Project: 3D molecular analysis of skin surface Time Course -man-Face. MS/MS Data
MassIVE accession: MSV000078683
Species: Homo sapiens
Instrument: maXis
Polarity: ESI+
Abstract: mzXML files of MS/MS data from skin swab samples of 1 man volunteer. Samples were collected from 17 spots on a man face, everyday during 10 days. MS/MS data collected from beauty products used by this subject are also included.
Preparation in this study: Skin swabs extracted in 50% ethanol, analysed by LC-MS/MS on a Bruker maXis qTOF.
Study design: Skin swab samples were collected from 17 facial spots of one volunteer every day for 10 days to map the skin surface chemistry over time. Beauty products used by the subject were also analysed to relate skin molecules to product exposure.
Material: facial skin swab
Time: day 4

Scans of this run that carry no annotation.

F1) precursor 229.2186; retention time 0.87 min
{{103.0726, 7872} {118.9214, 9792} {133.0985, 2554} {167.0704, 7024} {183.1156, 9152} {185.1520, 7660} {185.9870, 7872} {188.9328, 8088} {205.9779, 10000}}

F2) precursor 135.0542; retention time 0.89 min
{{97.9902, 9459} {115.9686, 9459} {128.9839, 10000}}

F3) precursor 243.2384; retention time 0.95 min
{{131.9757, 3572} {135.1175, 3979} {201.1891, 10000} {202.9582, 3674} {206.2035, 3979} {209.0455, 3469} {223.2070, 3572} {224.2026, 5610} {227.0997, 3469} {241.1094, 1735}}

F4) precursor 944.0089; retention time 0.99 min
{{508.1469, 1091} {563.8512, 5635} {563.9079, 2091} {620.3137, 5908} {649.4434, 3635} {661.0952, 3635} {664.6976, 1637} {692.9628, 1545} {693.4554, 1000} {694.0583, 637} {716.2928, 3000} {744.5204, 3455} {755.7662, 3635} {758.2961, 3364} {763.3248, 3091} {769.7555, 2091} {833.9990, 2363} {860.1697, 2091} {943.9965, 10000}}

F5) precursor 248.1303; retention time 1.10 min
{{135.0520, 10000} {159.1125, 3740} {174.0359, 3044} {183.0453, 4434} {190.1629, 4260} {193.1331, 4956} {202.1592, 2957} {218.2641, 3479} {246.2480, 3914}}

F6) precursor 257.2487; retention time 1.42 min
{{98.0690, 2822} {101.0558, 3225} {132.8965, 3467} {132.9676, 4275} {136.1188, 3628} {167.1372, 3225} {181.1225, 4517} {188.1320, 2419} {208.9304, 1774} {209.0771, 3547} {237.9920, 484} {238.0718, 3547} {238.9848, 3225} {239.1479, 2419} {257.2464, 10000}}

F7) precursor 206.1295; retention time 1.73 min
{{105.9290, 2264} {115.0571, 3491} {117.0533, 3208} {118.0654, 3584} {146.0558, 3491} {157.0904, 3774} {159.0898, 3491} {188.0661, 10000} {189.0748, 4058} {191.1742, 4058}}

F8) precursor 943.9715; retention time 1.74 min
{{382.0739, 6342} {511.5085, 1220} {515.9384, 8779} {594.9552, 6342} {655.5800, 3903} {658.2479, 5121} {676.5107, 3171} {680.4041, 7805} {709.9680, 10000} {724.2463, 1463} {751.7609, 7805} {798.5858, 7563} {804.4686, 4147} {836.5818, 6584} {847.3931, 7316} {873.3715, 8047} {927.2806, 4879}}

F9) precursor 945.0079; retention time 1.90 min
{{339.2231, 5000} {415.0626, 9088} {530.1398, 2726} {584.1208, 8181} {608.2971, 4091} {665.0621, 2045} {704.3208, 8407} {707.4565, 10000} {713.3980, 9540} {732.1900, 7270} {793.9076, 2953} {809.0363, 6133} {854.8603, 3407} {878.4727, 7726} {944.9939, 7951}}

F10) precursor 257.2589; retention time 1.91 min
{{111.0765, 9122} {117.0943, 6844} {136.1202, 7894} {149.1300, 7717} {151.1190, 5261} {153.1270, 9300} {167.1398, 5089} {169.8343, 7194} {195.1715, 4036} {197.9928, 2456} {199.0528, 10000} {215.1920, 9645} {221.2234, 9300} {223.1013, 3333} {239.0709, 6317} {239.1478, 6139} {255.2330, 8772}}

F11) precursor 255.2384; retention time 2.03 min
{{107.0855, 2133} {109.1031, 3896} {124.1164, 3235} {128.9115, 368} {181.1600, 2793} {219.2091, 10000} {229.2101, 2942} {234.9497, 2646}}

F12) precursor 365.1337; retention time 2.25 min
{{159.0095, 3101} {195.0322, 3257} {224.0954, 2947} {260.8467, 1628} {266.0801, 3489} {283.1397, 4109} {292.2475, 1628} {303.1571, 3643} {307.0996, 2712} {307.2566, 2559} {309.1504, 1705} {317.2019, 3567} {321.1274, 2712} {323.2388, 2094} {343.7983, 3721} {348.1370, 3489} {363.1498, 2094} {365.1353, 10000}}
